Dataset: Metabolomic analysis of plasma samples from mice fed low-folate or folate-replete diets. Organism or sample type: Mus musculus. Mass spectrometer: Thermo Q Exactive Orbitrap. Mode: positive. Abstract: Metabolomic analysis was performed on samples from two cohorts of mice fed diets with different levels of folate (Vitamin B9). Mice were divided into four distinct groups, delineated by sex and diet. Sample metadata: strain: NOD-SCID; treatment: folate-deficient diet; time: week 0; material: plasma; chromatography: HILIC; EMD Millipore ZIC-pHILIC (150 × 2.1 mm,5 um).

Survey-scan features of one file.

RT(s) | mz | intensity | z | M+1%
406 | 229.155 | 3.7e5 | - | -
406 | 324.845 | 3.7e5 | - | -
406 | 212.012 | 3.1e5 | - | -
406 | 318.191 | 1.8e5 | - | -
406 | 142.098 | 1.5e5 | - | -
406 | 215.128 | 1.3e5 | - | -
407 | 140.047 | 6.2e5 | - | -
407 | 139.044 | 5.7e5 | - | -
407 | 105.954 | 3.0e5 | - | -
407 | 140.118 | 2.9e5 | - | -
407 | 113.107 | 2.0e5 | - | -
407 | 106.050 | 1.5e5 | - | -
407 | 286.076 | 1.3e5 | - | -
408 | 139.007 | 4.7e5 | - | -
408 | 134.081 | 4.1e5 | - | -
408 | 162.112 | 4.0e5 | - | -
408 | 291.031 | 1.7e5 | - | -
408 | 224.113 | 1.4e5 | - | -
408 | 148.061 | 1.3e5 | - | -
408 | 208.191 | 1.3e5 | - | -
408 | 200.103 | 1.2e5 | - | -
408 | 307.140 | 1.1e5 | - | -
409 | 315.166 | 5.8e5 | 1 | 19
409 | 212.015 | 2.9e5 | - | -
409 | 322.187 | 2.4e5 | - | -
409 | 139.040 | 1.7e5 | - | -
409 | 179.107 | 1.1e5 | - | -
410 | 754.217 | 6.5e5 | 1 | 47
410 | 241.998 | 4.5e5 | - | -
410 | 170.118 | 2.8e5 | - | -
410 | 367.150 | 2.6e5 | - | -
410 | 827.263 | 1.7e5 | - | -
410 | 343.161 | 1.4e5 | - | -
412 | 93.044 | 3.0e5 | - | -
412 | 255.120 | 2.7e5 | - | -
412 | 217.068 | 2.1e5 | - | -
412 | 180.077 | 2.0e5 | - | -
412 | 523.299 | 1.8e5 | - | -
412 | 180.102 | 1.4e5 | - | -
413 | 132.066 | 5.1e5 | - | -
413 | 230.113 | 2.4e5 | - | -
413 | 227.064 | 1.7e5 | - | -
413 | 332.929 | 1.5e5 | - | -
413 | 262.128 | 1.3e5 | - | -
413 | 190.050 | 1.3e5 | - | -
413 | 133.101 | 1.1e5 | - | -
413 | 304.139 | 1.1e5 | - | -
414 | 280.139 | 1.1e6 | 1 | 12
414 | 86.060 | 9.7e5 | - | -
414 | 188.128 | 6.3e5 | - | -
414 | 253.104 | 2.7e5 | - | -
414 | 243.997 | 2.2e5 | - | -
414 | 182.081 | 2.1e5 | - | -
414 | 330.931 | 1.9e5 | - | -
414 | 154.049 | 1.8e5 | - | -
414 | 405.199 | 1.7e5 | - | -
414 | 396.916 | 1.5e5 | - | -
415 | 201.087 | 8.5e5 | - | -
415 | 240.095 | 5.5e5 | - | -
415 | 139.092 | 3.4e5 | - | -
415 | 128.953 | 2.3e5 | - | -
415 | 113.071 | 1.7e5 | - | -
415 | 139.063 | 1.3e5 | - | -
415 | 115.039 | 1.3e5 | - | -
415 | 205.118 | 1.3e5 | - | -
415 | 94.052 | 1.1e5 | - | -
416 | 218.114 | 5.6e5 | - | -
416 | 145.986 | 3.9e5 | - | -
416 | 245.077 | 3.1e5 | - | -
416 | 302.121 | 3.0e5 | - | -
416 | 157.097 | 1.5e5 | - | -
416 | 289.040 | 1.5e5 | - | -
416 | 212.897 | 1.4e5 | - | -
416 | 87.044 | 1.3e5 | - | -
416 | 141.051 | 1.1e5 | - | -
418 | 159.076 | 6.6e5 | - | -
418 | 272.076 | 1.7e5 | - | -
418 | 98.071 | 1.6e5 | - | -
418 | 283.032 | 1.4e5 | - | -
418 | 174.149 | 1.2e5 | - | -
418 | 763.264 | 1.2e5 | - | -
418 | 215.035 | 1.1e5 | - | -
419 | 188.103 | 6.3e5 | - | -
419 | 74.024 | 4.6e5 | - | -
419 | 758.741 | 1.9e5 | - | -
419 | 104.099 | 1.7e5 | - | -
419 | 203.053 | 1.7e5 | - | -
419 | 105.068 | 1.7e5 | - | -
419 | 167.107 | 1.7e5 | - | -
419 | 478.146 | 1.4e5 | - | -
419 | 87.399 | 1.4e5 | - | -
419 | 261.121 | 1.1e5 | - | -
419 | 277.199 | 1.1e5 | - | -
419 | 391.960 | 1.1e5 | - | -
420 | 187.058 | 1.7e5 | - | -
421 | 157.061 | 1.2e6 | - | -
421 | 719.239 | 3.1e5 | 1 | 34
421 | 209.056 | 2.3e5 | - | -
421 | 186.160 | 1.9e5 | - | -
421 | 873.421 | 1.9e5 | - | -
421 | 139.112 | 1.8e5 | - | -
422 | 166.072 | 4.5e5 | - | -
422 | 322.847 | 3.0e5 | - | -
422 | 745.254 | 2.1e5 | - | -
422 | 213.113 | 1.9e5 | - | -
422 | 339.189 | 1.7e5 | - | -
422 | 217.107 | 1.3e5 | - | -
422 | 206.140 | 1.2e5 | - | -
422 | 154.134 | 1.1e5 | - | -
424 | 835.017 | 4.6e5 | - | -
424 | 120.066 | 2.8e5 | - | -
424 | 284.134 | 2.1e5 | - | -
424 | 170.056 | 1.3e5 | - | -
425 | 112.087 | 1.0e6 | - | -
425 | 198.124 | 4.0e5 | - | -
425 | 212.013 | 3.4e5 | - | -
425 | 173.117 | 1.1e5 | - | -
426 | 317.207 | 1.2e6 | 1 | 17
426 | 84.081 | 8.2e5 | - | -
426 | 129.102 | 5.5e5 | - | -
426 | 317.111 | 1.6e5 | - | -
426 | 84.396 | 1.2e5 | - | -
426 | 216.123 | 1.1e5 | - | -
427 | 168.069 | 5.5e5 | - | -
427 | 657.202 | 3.8e5 | 1 | 46
427 | 873.565 | 2.0e5 | - | -
427 | 341.174 | 1.8e5 | - | -
427 | 212.074 | 1.4e5 | - | -
428 | 500.297 | 4.2e5 | - | -
428 | 789.614 | 3.2e5 | - | -
428 | 242.138 | 2.3e5 | - | -
428 | 158.081 | 2.2e5 | - | -
428 | 273.048 | 1.9e5 | - | -
428 | 226.107 | 1.8e5 | - | -
428 | 244.118 | 1.7e5 | - | -
428 | 729.367 | 1.6e5 | - | -
428 | 278.065 | 1.3e5 | - | -
429 | 834.315 | 3.7e5 | 1 | 39
429 | 182.048 | 2.6e5 | - | -
429 | 298.161 | 1.6e5 | - | -
429 | 781.754 | 1.6e5 | - | -
429 | 84.396 | 1.4e5 | - | -
429 | 81.472 | 1.3e5 | - | -
431 | 295.128 | 1.4e6 | 1 | 17
431 | 212.084 | 8.5e5 | - | -
431 | 834.415 | 6.4e5 | - | -
431 | 217.155 | 6.0e5 | - | -
431 | 184.073 | 5.9e5 | - | -
431 | 257.074 | 4.9e5 | - | -
431 | 501.317 | 4.0e5 | - | -
431 | 119.083 | 3.9e5 | - | -
431 | 123.097 | 3.8e5 | - | -
431 | 283.127 | 3.0e5 | - | -
431 | 246.133 | 2.8e5 | - | -
431 | 260.149 | 2.6e5 | - | -
431 | 228.123 | 2.1e5 | - | -
431 | 925.570 | 1.7e5 | - | -
431 | 193.095 | 1.6e5 | - | -
431 | 171.138 | 1.5e5 | - | -
431 | 384.221 | 1.5e5 | - | -
431 | 524.216 | 1.3e5 | - | -
431 | 314.196 | 1.1e5 | - | -
432 | 784.582 | 1.4e6 | - | -
432 | 301.150 | 1.4e6 | 1 | 14
432 | 144.102 | 8.3e5 | - | -
432 | 811.602 | 6.0e5 | - | -
432 | 262.091 | 5.7e5 | - | -
432 | 926.906 | 5.3e5 | - | -
432 | 178.107 | 3.2e5 | - | -
432 | 225.123 | 3.0e5 | - | -
432 | 170.099 | 2.5e5 | - | -
432 | 257.186 | 2.5e5 | - | -
432 | 87.399 | 2.3e5 | - | -
432 | 729.869 | 1.7e5 | - | -
432 | 416.028 | 1.6e5 | - | -
432 | 421.200 | 1.6e5 | - | -
432 | 275.039 | 1.4e5 | - | -
432 | 96.068 | 1.4e5 | - | -
432 | 373.137 | 1.4e5 | - | -
432 | 125.084 | 1.2e5 | - | -
432 | 125.000 | 1.1e5 | - | -
433 | 927.017 | 1.0e6 | 1 | 26
433 | 614.180 | 7.4e5 | - | -
433 | 162.050 | 6.7e5 | - | -
433 | 176.128 | 5.0e5 | - | -
433 | 171.090 | 4.8e5 | - | -
433 | 374.213 | 3.5e5 | - | -
433 | 893.577 | 3.3e5 | - | -
433 | 356.217 | 2.9e5 | - | -
433 | 739.268 | 2.9e5 | 1 | 37
433 | 221.034 | 2.7e5 | - | -
433 | 734.568 | 2.4e5 | - | -
433 | 731.259 | 2.2e5 | 1 | 43
433 | 232.014 | 2.2e5 | - | -
433 | 165.088 | 2.1e5 | - | -
433 | 396.168 | 1.7e5 | - | -
433 | 207.019 | 1.6e5 | - | -
433 | 296.079 | 1.4e5 | - | -
433 | 145.097 | 1.3e5 | - | -
433 | 173.137 | 1.1e5 | - | -
